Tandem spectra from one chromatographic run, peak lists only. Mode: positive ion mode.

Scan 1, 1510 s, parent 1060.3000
M/Z I
1042.670 1.00
527.667 0.23
367.754 0.26
361.032 0.35
358.067 0.24
357.067 0.64
344.014 0.30
343.016 0.36
299.060 0.42
287.013 0.25
283.049 0.55
282.315 0.23
282.050 0.42
281.052 0.43
275.151 0.24
261.802 0.23
227.038 0.26
223.080 0.41
221.083 0.62
194.208 0.24
151.041 0.44
149.045 0.79

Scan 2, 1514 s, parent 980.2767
M/Z I
504.766 0.07
429.087 0.20
415.036 0.42
400.986 0.16
395.114 0.06
359.029 0.80
355.069 0.85
344.976 0.17
341.018 0.89
326.968 0.12
299.062 0.85
285.009 0.29
281.051 0.92
267.000 0.12
239.095 0.28
225.043 0.54
221.084 1.00
209.009 0.06
207.031 0.13
167.055 0.13
149.045 0.80
147.066 0.19

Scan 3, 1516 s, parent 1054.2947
M/Z I
416.037 0.19
415.037 0.23
400.986 0.15
360.030 0.20
359.028 0.39
356.070 0.47
355.070 1.00
344.975 0.16
342.019 0.18
341.017 0.53
300.061 0.23
299.061 0.63
285.010 0.40
282.052 0.30
281.051 0.75
266.999 0.20
239.095 0.23
225.043 0.51
222.084 0.20
221.084 0.95
149.045 0.76
147.066 0.18

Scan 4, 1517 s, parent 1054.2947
M/Z I
1035.980 0.04
993.923 0.04
429.088 0.13
415.036 0.37
400.985 0.19
359.028 0.43
355.070 1.00
344.975 0.12
341.017 0.60
326.967 0.11
324.987 0.04
299.061 0.68
285.009 0.37
281.051 0.90
266.999 0.18
239.095 0.29
225.043 0.48
221.084 0.87
207.032 0.12
167.056 0.10
149.045 0.66
147.066 0.14

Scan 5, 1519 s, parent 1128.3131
M/Z I
415.037 0.25
400.985 0.23
360.029 0.28
359.029 0.56
356.070 0.43
355.070 0.91
344.977 0.17
342.019 0.29
341.018 0.79
300.062 0.20
299.062 0.65
285.010 0.45
282.052 0.26
281.051 0.83
266.999 0.24
239.095 0.33
225.043 0.69
222.085 0.23
221.084 1.00
207.032 0.20
149.045 0.86
147.066 0.19

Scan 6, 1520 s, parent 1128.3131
M/Z I
475.003 0.08
429.089 0.22
418.995 0.07
415.037 0.30
400.985 0.26
359.029 0.64
355.070 1.00
344.976 0.18
341.018 0.83
326.966 0.12
324.987 0.07
299.062 0.65
285.010 0.46
281.051 0.86
266.999 0.23
239.095 0.30
225.043 0.65
221.084 0.98
207.032 0.20
167.055 0.09
149.045 0.69
147.066 0.17

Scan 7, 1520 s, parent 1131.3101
M/Z I
361.026 0.25
360.029 0.28
359.029 0.46
357.068 0.37
356.071 0.43
355.070 0.66
343.016 0.28
342.018 0.36
341.017 0.57
300.062 0.28
299.062 0.58
285.010 0.39
283.049 0.25
282.052 0.34
281.051 0.74
239.095 0.33
225.043 0.68
222.085 0.29
221.084 1.00
207.032 0.20
149.045 0.88
147.066 0.21

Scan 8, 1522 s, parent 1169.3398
M/Z I
1152.700 1.00
1151.630 0.88
1150.814 0.80
1133.057 0.41
1124.073 0.77
1112.394 0.70
1080.849 0.16
1000.086 0.55
993.874 0.28
941.343 0.30
938.969 0.28
869.806 0.57
717.529 0.12
329.343 0.69
289.163 0.90

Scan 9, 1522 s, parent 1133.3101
M/Z I
361.026 0.46
360.029 0.32
359.030 0.33
357.067 0.66
356.071 0.52
355.070 0.48
343.015 0.50
342.018 0.37
341.017 0.48
301.059 0.35
300.063 0.30
299.061 0.45
285.010 0.33
283.048 0.49
282.051 0.38
281.051 0.63
227.039 0.32
225.043 0.73
223.081 0.46
222.085 0.41
221.084 1.00
149.045 0.98

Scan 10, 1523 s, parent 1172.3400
M/Z I
1161.562 0.11
1155.153 0.16
1153.859 1.00
1135.728 0.18
1128.050 0.24
1113.770 0.68
1110.898 0.23
1096.087 0.40
1071.981 0.09
1054.514 0.11
1052.515 0.08
1036.206 0.48
1028.085 0.19
1014.971 0.12
1002.090 0.08
966.232 0.07
957.957 0.27
951.308 0.17
887.670 0.30
867.838 0.19
684.809 0.08
621.604 0.13

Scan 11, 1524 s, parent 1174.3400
M/Z I
1157.398 0.14
1156.758 0.44
1138.777 0.24
1133.842 0.35
1114.923 1.00
1113.035 0.21
1041.937 0.06
1021.207 0.13
992.902 0.32
990.447 0.35
947.818 0.20
944.174 0.39
942.099 0.38
937.266 0.33
719.453 0.13
416.885 0.07

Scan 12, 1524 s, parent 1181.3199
M/Z I
1163.840 0.29
1162.995 1.00
1159.131 0.19
1151.870 0.19
1148.817 0.03
1145.265 0.32
1138.040 0.52
1137.184 0.28
1135.977 0.18
1122.173 0.24
1120.974 0.22
1119.196 0.59
1081.974 0.34
1060.896 0.17
1038.898 0.10
1012.479 0.28
967.709 0.35
866.948 0.04
865.413 0.04
794.766 0.06
750.575 0.03
632.895 0.02

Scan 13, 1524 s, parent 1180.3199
M/Z I
1162.569 0.30
1161.886 1.00
1151.017 0.07
1138.601 0.07
1132.806 0.15
1122.261 0.26
1120.859 0.24
1118.129 0.28
1104.267 0.10
1089.880 0.10
1079.525 0.19
1049.955 0.06
1048.831 0.09
1032.758 0.05
1011.621 0.06
1003.826 0.22
979.756 0.10
854.269 0.11
849.901 0.16
600.256 0.04
573.604 0.04
443.372 0.16

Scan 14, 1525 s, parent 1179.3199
M/Z I
1177.562 0.17
1161.731 0.46
1160.716 0.45
1149.434 0.17
1135.917 0.18
1135.081 0.24
1130.700 0.28
1122.153 0.49
1119.129 0.68
1116.947 0.47
1098.984 0.21
1093.868 1.00
1063.132 0.45
1058.688 0.24
1048.071 0.18
1036.929 0.24
949.418 0.28
938.528 0.22
922.665 0.33
919.696 0.21
673.915 0.31
355.015 0.17

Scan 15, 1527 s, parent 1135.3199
M/Z I
507.177 0.24
506.074 0.26
505.232 0.26
434.096 0.31
433.048 0.62
432.080 0.88
431.099 0.94
430.122 0.51
429.171 0.28
360.059 0.27
359.165 0.48
358.060 0.69
357.048 1.00
356.081 0.56
355.104 0.45
344.942 0.17
344.002 0.19
343.051 0.30
285.117 0.17
284.053 0.20
283.053 0.33
281.078 0.23

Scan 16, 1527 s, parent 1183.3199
M/Z I
1167.648 0.07
1165.850 0.71
1164.781 1.00
1151.743 0.12
1149.034 0.22
1146.784 0.07
1139.214 0.13
1123.614 0.15
1122.980 0.13
1102.992 0.07
1093.919 0.29
1059.021 0.12
1053.884 0.11
1037.236 0.08
1035.022 0.15
1012.027 0.18
982.681 0.08
968.932 0.10
911.976 0.14
757.854 0.17
725.531 0.28
492.328 0.13

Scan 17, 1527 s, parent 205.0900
M/Z I
182.962 0.66
163.969 1.00
159.118 0.46
159.081 0.37
135.118 0.36
105.073 0.59
105.053 0.30
104.070 0.91
100.112 0.50

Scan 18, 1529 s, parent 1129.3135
M/Z I
429.088 0.16
416.039 0.16
415.036 0.24
400.986 0.18
360.030 0.19
359.029 0.49
356.071 0.36
355.070 0.77
342.018 0.27
341.017 0.67
300.062 0.19
299.061 0.67
285.009 0.38
282.052 0.25
281.051 0.79
266.999 0.23
239.095 0.35
225.043 0.71
221.084 1.00
207.032 0.17
149.045 0.72
147.066 0.16

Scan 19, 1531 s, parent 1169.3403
M/Z I
1152.869 1.00
1149.856 0.59
1123.993 0.19
1096.765 0.54
1095.077 0.34
984.944 0.10
984.264 0.29
961.909 0.41
921.917 0.36
895.590 0.20
850.794 0.30
709.359 0.22
324.182 0.40
269.316 0.75

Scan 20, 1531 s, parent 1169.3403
M/Z I
1167.100 0.62
1152.004 1.00
1150.941 0.48
1133.899 0.72
1119.938 0.43
1111.960 0.89
1110.804 0.61
1110.018 0.99
1109.377 0.65
1083.012 0.52
1077.278 0.64
1068.328 0.51
1051.678 0.73
1037.716 0.44
1033.219 0.41
1024.978 0.41
1024.101 0.43
1001.668 0.53
983.876 0.39
916.499 0.42
881.450 0.38
820.938 0.68

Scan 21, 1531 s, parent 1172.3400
M/Z I
1157.606 0.19
1154.683 1.00
1153.871 0.92
1145.516 0.05
1113.181 0.15
1058.727 0.10
1039.855 0.06
999.947 0.16
979.902 0.06
919.870 0.12
887.515 0.09
865.922 0.13
671.541 0.09
642.732 0.20
381.029 0.38

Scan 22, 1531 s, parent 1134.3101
M/Z I
361.026 0.53
359.061 0.30
359.035 0.27
358.068 0.37
357.066 0.65
356.070 0.33
355.070 0.35
343.016 0.64
341.018 0.48
299.062 0.43
287.007 0.35
283.048 0.56
282.051 0.42
281.051 0.61
239.096 0.40
227.038 0.29
225.043 0.54
223.081 0.48
222.084 0.44
221.084 0.74
151.042 0.30
149.045 1.00

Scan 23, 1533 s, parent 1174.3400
M/Z I
1158.895 0.33
1156.720 0.74
1155.794 1.00
1133.025 0.35
1116.845 0.34
1113.880 0.62
1096.781 0.33
1089.838 0.27
1067.516 0.25
1044.121 0.27
1042.695 0.38
1034.000 0.29
1023.381 0.23
922.613 0.44
921.376 0.33
905.177 0.25
880.538 0.22
871.186 0.23
810.833 0.23
720.444 0.40
711.870 0.35
647.202 0.33

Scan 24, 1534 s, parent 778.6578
M/Z I
718.343 0.06
717.189 0.05
715.362 0.05
704.808 0.05
686.307 0.07
685.230 0.05
504.596 0.05
491.339 0.07
473.333 0.06
377.946 0.05
271.048 0.28
255.054 0.29
253.037 0.65
243.016 0.10
239.058 0.78
237.043 1.00
227.023 0.20
225.007 0.12
221.048 0.61
209.013 0.23
193.018 0.09
165.150 0.05

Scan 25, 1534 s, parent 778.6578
M/Z I
761.616 0.16
760.866 0.12
743.566 1.00
731.635 0.06

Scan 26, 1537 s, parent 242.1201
M/Z I
224.935 0.13
223.907 0.32
208.168 0.03
201.161 0.02
199.995 0.05
196.159 0.05
183.966 0.05
182.893 0.11
181.924 1.00
180.915 0.02
171.904 0.02
169.123 0.08
168.081 0.03
165.073 0.04
153.080 0.02
137.032 0.05
97.121 0.03
70.076 0.02

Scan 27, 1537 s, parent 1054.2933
M/Z I
416.038 0.26
415.036 0.27
400.987 0.15
360.028 0.23
359.029 0.45
356.070 0.47
355.070 0.81
344.973 0.14
342.017 0.25
341.017 0.58
300.061 0.24
299.061 0.67
285.010 0.41
282.050 0.25
281.051 0.98
239.095 0.29
226.045 0.13
225.043 0.52
222.087 0.21
221.084 1.00
207.032 0.15
149.045 0.77

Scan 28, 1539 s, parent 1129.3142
M/Z I
1111.834 0.22
1110.834 0.20
415.035 0.22
400.983 0.20
360.027 0.19
359.029 0.57
356.070 0.33
355.070 0.81
342.018 0.26
341.017 0.69
300.061 0.20
299.061 0.67
285.009 0.43
282.051 0.29
281.050 0.80
266.999 0.24
239.095 0.32
225.043 0.67
222.085 0.18
221.084 1.00
207.032 0.20
149.045 0.73

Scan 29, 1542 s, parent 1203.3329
M/Z I
415.036 0.31
400.986 0.19
360.028 0.23
359.029 0.59
356.069 0.30
355.070 0.64
342.017 0.20
341.018 0.66
300.062 0.20
299.062 0.61
286.010 0.14
285.009 0.42
282.052 0.16
281.051 0.78
267.000 0.20
239.095 0.27
225.043 0.68
222.085 0.15
221.084 1.00
207.032 0.23
149.045 0.76
147.065 0.16

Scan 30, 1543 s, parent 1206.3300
M/Z I
506.204 0.22
505.119 0.53
504.136 0.23
503.092 0.27
433.092 0.16
432.081 0.29
431.087 1.00
430.108 0.73
429.068 0.78
358.172 0.16
357.086 0.50
356.104 0.48
355.067 0.66
343.118 0.27
342.042 0.24
341.132 0.28
327.003 0.15
325.013 0.13
283.049 0.30
282.131 0.30
281.047 0.58
267.096 0.14

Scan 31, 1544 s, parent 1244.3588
M/Z I
1226.929 0.70
1225.897 1.00
1199.938 0.12
1198.789 0.16
1186.127 0.04
1183.997 0.44
1076.164 0.20
1022.997 0.28
559.271 0.26

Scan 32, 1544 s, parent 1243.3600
M/Z I
1227.105 0.15
1225.916 0.48
1224.816 1.00
1214.739 0.04
1207.059 0.08
1167.721 0.05
1158.535 0.06
1111.838 0.10
1111.209 0.06
1061.875 0.15
1040.886 0.15
892.678 0.15
732.607 0.11
516.239 0.13
305.253 0.10

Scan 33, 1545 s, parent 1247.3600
M/Z I
1229.025 1.00
1226.165 0.52
1213.734 0.14
1209.045 0.58
1066.763 0.30
1025.424 0.40
951.231 0.10
860.718 0.43

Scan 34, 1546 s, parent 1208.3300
M/Z I
507.049 0.20
506.143 0.33
505.141 0.48
504.066 0.25
433.000 0.31
432.079 0.43
431.093 1.00
430.036 0.35
429.023 0.34
359.100 0.25
358.159 0.28
357.087 0.47
356.048 0.31
355.002 0.28
343.989 0.16
342.969 0.29
342.070 0.26
341.094 0.20
326.969 0.19
283.058 0.23
282.070 0.22
280.952 0.24

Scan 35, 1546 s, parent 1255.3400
M/Z I
1238.089 0.31
1236.896 1.00
1225.432 0.17
1220.127 0.15
1217.533 0.26
1213.101 0.32
1210.776 0.20
1208.910 0.74
1208.008 0.63
1202.151 0.35
1194.938 0.27
1170.505 0.16
1156.269 0.49
1121.848 0.17
989.913 0.19
938.126 0.18
922.659 0.37
895.828 0.28
884.847 0.32
799.334 0.49
714.682 0.33
518.310 0.25

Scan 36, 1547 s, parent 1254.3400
M/Z I
1246.539 0.18
1239.035 0.20
1238.080 0.34
1237.106 0.46
1236.461 1.00
1232.554 0.22
1223.810 0.24
1214.862 0.37
1212.625 0.15
1209.832 0.30
1197.244 0.27
1194.742 0.21
1152.999 0.20
1140.463 0.19
1134.054 0.40
1120.749 0.24
1026.011 0.16
1024.016 0.13
933.839 0.15
920.851 0.19
763.366 0.22
569.626 0.27

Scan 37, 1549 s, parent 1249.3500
M/Z I
1247.695 0.47
1237.931 0.27
1232.517 0.37
1231.900 0.57
1230.635 0.67
1223.723 0.25
1215.977 0.38
1213.277 0.47
1206.844 0.29
1203.663 0.54
1189.736 1.00
1167.885 0.37
1161.558 0.17
1160.890 0.19
1116.976 0.55
1115.589 0.31
1027.139 0.25
1018.723 0.62
965.368 0.27
797.482 0.23
557.463 0.39
395.082 0.79

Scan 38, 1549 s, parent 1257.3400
M/Z I
1240.014 0.35
1238.930 1.00
1236.969 0.15
1226.503 0.10
1221.453 0.35
1214.388 0.13
1212.811 0.14
1208.748 0.20
1207.622 0.35
1202.879 0.10
1197.713 0.25
1196.810 0.31
1141.039 0.25
1138.800 0.13
1133.230 0.20
1120.396 0.13
1079.119 0.10
1007.964 0.11
982.964 0.16
872.864 0.10
855.613 0.19
325.116 0.17

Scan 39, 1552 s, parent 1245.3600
M/Z I
1227.937 0.16
1226.931 1.00
1214.556 0.08
1198.642 0.14
1156.890 0.07
1137.679 0.05
1127.643 0.08
1010.914 0.07
738.583 0.06
464.520 0.10

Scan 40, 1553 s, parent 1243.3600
M/Z I
1225.918 0.59
1224.885 1.00
1196.698 0.08
1195.695 0.05
1157.606 0.04
1110.933 0.05
980.801 0.04
907.739 0.02
881.934 0.03
869.581 0.07

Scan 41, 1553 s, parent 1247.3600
M/Z I
1229.999 0.59
1229.026 1.00
1220.492 0.28
1211.379 0.31
1208.729 0.16
1203.165 0.57
1194.312 0.27
1189.558 0.41
1187.773 0.18
1160.170 0.31
1159.256 0.12
1158.197 0.44
1156.717 0.24
1119.202 0.11
1111.404 0.59
1086.649 0.21
1062.474 0.35
1014.781 0.20
949.615 0.26
771.537 0.50
726.357 0.12
399.122 0.17

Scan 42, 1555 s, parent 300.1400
M/Z I
283.263 0.73
282.149 0.81
254.306 0.28
243.019 0.23
240.082 1.00
212.978 0.06
212.086 0.30
158.101 0.03
147.154 0.05
138.847 0.03
111.966 0.03
106.004 0.13

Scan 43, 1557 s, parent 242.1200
M/Z I
225.180 0.08
224.103 0.19
223.207 0.08
214.003 0.03
206.092 0.02
200.168 0.04
196.077 0.05
184.165 0.07
183.050 0.13
181.898 1.00
169.172 0.03
149.086 0.02
142.138 0.02
100.075 0.03
74.096 0.03

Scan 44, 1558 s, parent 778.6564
M/Z I
732.044 0.04
491.337 0.07
473.332 0.05
408.985 0.04
340.128 0.04
271.048 0.28
255.053 0.24
253.038 0.58
252.862 0.05
239.059 0.66
237.043 1.00
235.026 0.06
227.022 0.15
225.006 0.18
223.966 0.05
221.048 0.65
211.026 0.06
209.011 0.13
193.016 0.07
92.028 0.04

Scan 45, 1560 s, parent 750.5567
M/Z I
734.405 0.08
733.525 0.46
732.386 1.00
719.342 0.09
715.494 0.80
714.465 0.16
705.510 0.11
696.599 0.07
692.294 0.14
691.332 0.08
690.316 0.24
689.212 0.10
687.414 0.16
674.161 0.09
665.178 0.17
663.390 0.30
620.344 0.10
602.782 0.10
544.378 0.08
493.241 0.09
479.232 0.12
465.552 0.08

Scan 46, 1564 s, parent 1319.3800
M/Z I
1302.122 0.84
1276.172 0.99
1269.953 1.00
1231.059 0.92
1088.977 0.82
930.759 0.14
863.944 0.71
588.602 0.15

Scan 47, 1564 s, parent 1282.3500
M/Z I
1265.036 0.16
1249.202 0.17
507.121 0.32
506.145 0.35
505.194 0.49
504.144 0.18
433.125 0.27
432.106 0.32
431.059 0.88
430.150 0.50
429.139 0.44
359.028 0.33
358.103 0.49
357.049 1.00
356.114 0.59
355.029 0.88
343.056 0.39
342.091 0.19
341.111 0.30
283.161 0.35
282.131 0.21
281.025 0.31

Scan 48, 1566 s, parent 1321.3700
M/Z I
1304.715 0.11
1303.749 1.00
1302.627 0.08
1261.868 0.51
1260.844 0.63
1236.534 0.40
1234.201 0.58
1231.141 0.13
1052.031 0.14
921.076 0.23
719.664 0.34

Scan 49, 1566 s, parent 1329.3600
M/Z I
1313.389 0.38
1292.904 0.71
1286.894 1.00
1270.646 0.90
1268.718 0.37
1263.005 0.55
1248.223 0.47
1241.150 0.47
1197.718 0.36
1157.110 0.65
1140.891 0.50
1073.820 0.41
1046.052 0.38
1038.733 0.47
1019.962 0.37
1016.559 0.74
992.623 0.72
989.638 0.72
980.030 0.35
920.808 0.35
905.544 0.76
357.232 0.50

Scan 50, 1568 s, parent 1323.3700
M/Z I
1306.290 1.00
1304.794 0.55
1303.878 0.24
1282.270 0.13
1276.859 0.12
1270.986 0.14
1265.155 0.26
1264.371 0.33
1234.026 0.44
1223.494 0.43
1221.275 0.19
1207.830 0.76
1204.890 0.12
1134.910 0.33
1133.201 0.89
1113.952 0.34
1024.721 0.18
966.517 0.19
960.820 0.21
880.866 0.17
845.365 0.12
546.296 0.59

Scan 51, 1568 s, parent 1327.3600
M/Z I
1318.846 0.30
1309.671 0.22
1308.888 1.00
1298.818 0.38
1291.017 0.17
1281.208 0.57
1279.658 0.55
1269.264 0.32
1267.788 0.33
1267.089 0.31
1253.340 0.68
1239.203 0.37
1237.640 0.19
1236.802 0.32
1196.179 0.24
1195.217 0.47
1158.917 0.17
1141.861 0.25
1091.067 0.37
996.877 0.42
816.634 0.27
633.487 0.29

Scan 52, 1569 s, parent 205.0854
M/Z I
187.077 0.02
177.106 0.04
168.135 0.04
163.914 0.35
163.053 0.03
148.936 1.00
111.059 0.03
105.058 0.10
104.057 0.13
95.038 0.02

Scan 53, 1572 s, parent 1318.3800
M/Z I
1318.392 1.00
1302.067 0.11
1300.892 0.41
1300.038 0.57
1292.811 0.36
1284.069 0.31
1283.305 0.15
1273.973 0.19
1273.232 0.36
1272.011 0.19
1264.498 0.23
1260.065 0.27
1257.908 0.36
1210.061 0.29
1181.737 0.33
1134.967 0.16
1125.929 0.13
1080.406 0.20
1075.993 0.18
1005.564 0.13
969.958 0.30
575.493 0.10

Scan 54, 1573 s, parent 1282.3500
M/Z I
1264.716 0.56
1263.864 0.45
1238.693 0.33
1236.954 0.39
1084.634 0.26
1030.801 0.36
1027.881 0.42
507.080 0.51
505.093 0.45
504.132 0.41
432.127 0.85
430.986 0.75
430.036 0.84
429.125 0.29
358.127 0.64
357.060 1.00
356.224 0.86
355.053 0.69
343.058 0.41
340.921 0.47
283.052 0.41
281.124 0.71

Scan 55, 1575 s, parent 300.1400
M/Z I
283.745 0.22
283.110 1.00
282.236 0.38
269.166 0.37
266.173 0.16
264.128 0.12
257.990 0.09
255.952 0.16
254.125 0.21
240.130 0.37
236.283 0.24
226.182 0.22
222.166 0.04
200.183 0.04
195.078 0.14
176.908 0.10
175.150 0.07
168.165 0.04
165.990 0.10
137.008 0.09

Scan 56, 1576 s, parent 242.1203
M/Z I
225.185 0.10
224.102 0.32
223.194 0.06
215.069 0.02
206.062 0.02
200.048 0.07
199.054 0.02
184.059 0.06
182.939 0.10
181.906 1.00
169.135 0.11
133.110 0.04
125.068 0.02

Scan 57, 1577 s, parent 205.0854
M/Z I
177.160 0.04
163.908 0.23
160.084 0.03
148.970 1.00
135.065 0.04
104.105 0.11

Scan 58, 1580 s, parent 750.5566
M/Z I
733.646 0.44
732.573 0.75
731.707 0.25
721.165 0.09
715.566 1.00
714.277 0.11
704.530 0.13
703.489 0.10
693.582 0.08
692.255 0.12
691.508 0.20
690.545 0.24
687.421 0.08
684.880 0.10
679.691 0.09
662.910 0.22
620.435 0.12
610.486 0.13
603.720 0.08
564.817 0.12
539.569 0.08
351.310 0.09

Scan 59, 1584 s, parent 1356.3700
M/Z I
506.119 0.31
505.073 0.37
504.014 0.22
502.951 0.20
433.060 0.44
432.040 0.69
431.011 1.00
430.035 0.62
428.944 0.68
359.056 0.39
358.145 0.43
356.997 0.89
356.033 0.60
355.030 0.56
344.928 0.22
344.011 0.18
342.966 0.76
340.921 0.47
328.841 0.18
326.933 0.29
281.972 0.19
281.052 0.26

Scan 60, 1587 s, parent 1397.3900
M/Z I
1380.273 0.36
1379.057 0.25
1365.357 0.16
1361.251 0.22
1351.041 0.13
1337.517 0.17
1336.911 0.11
1335.962 0.12
1309.335 0.19
1277.585 0.12
1233.921 0.14
1227.866 0.11
1177.117 0.16
1164.026 0.16
1161.866 0.11
1145.826 0.15
1144.773 1.00
1070.816 0.20
1047.777 0.12
1024.037 0.22
1015.019 0.14
909.834 0.25

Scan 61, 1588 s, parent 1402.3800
M/Z I
1395.563 0.28
1384.785 1.00
1383.639 0.92
1372.869 0.71
1371.894 0.38
1368.149 0.40
1355.862 0.48
1344.580 0.43
1342.816 0.39
1342.044 0.46
1328.311 0.46
1272.224 0.34
1270.023 0.30
1223.870 0.53
1197.712 0.37
1158.223 0.42
1124.099 0.90
1117.597 0.64
1068.098 0.49
927.637 0.29
923.379 0.34
588.605 0.32

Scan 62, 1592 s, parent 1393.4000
M/Z I
1376.016 1.00
1374.903 0.84
1371.112 0.11
1363.132 0.07
1358.920 0.06
1357.816 0.17
1348.312 0.07
1346.831 0.07
1335.174 0.06
1334.016 0.15
1333.185 0.23
1330.063 0.07
1328.317 0.08
1315.158 0.08
1294.167 0.06
1258.686 0.10
1257.627 0.08
1243.820 0.08
1224.226 0.06
1057.969 0.07
1044.774 0.07
811.735 0.05

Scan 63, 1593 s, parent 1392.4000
M/Z I
1377.247 0.05
1374.950 1.00
1373.993 0.64
1357.259 0.10
1349.898 0.06
1345.218 0.05
1343.734 0.06
1335.073 0.07
1331.851 0.30
1290.375 0.06
1260.573 0.08
1259.544 0.11
1235.123 0.05
1223.084 0.06
1134.052 0.06
1116.289 0.08
1062.657 0.05
1061.197 0.05
1039.034 0.06
1012.880 0.05
927.918 0.08
696.600 0.09

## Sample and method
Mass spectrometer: LTQ Velos ETD
Study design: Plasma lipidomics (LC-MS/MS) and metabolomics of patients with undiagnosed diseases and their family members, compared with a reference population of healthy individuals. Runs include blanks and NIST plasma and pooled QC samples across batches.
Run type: blank
Method: LC-MS/MS lipidomics, positive mode
Project: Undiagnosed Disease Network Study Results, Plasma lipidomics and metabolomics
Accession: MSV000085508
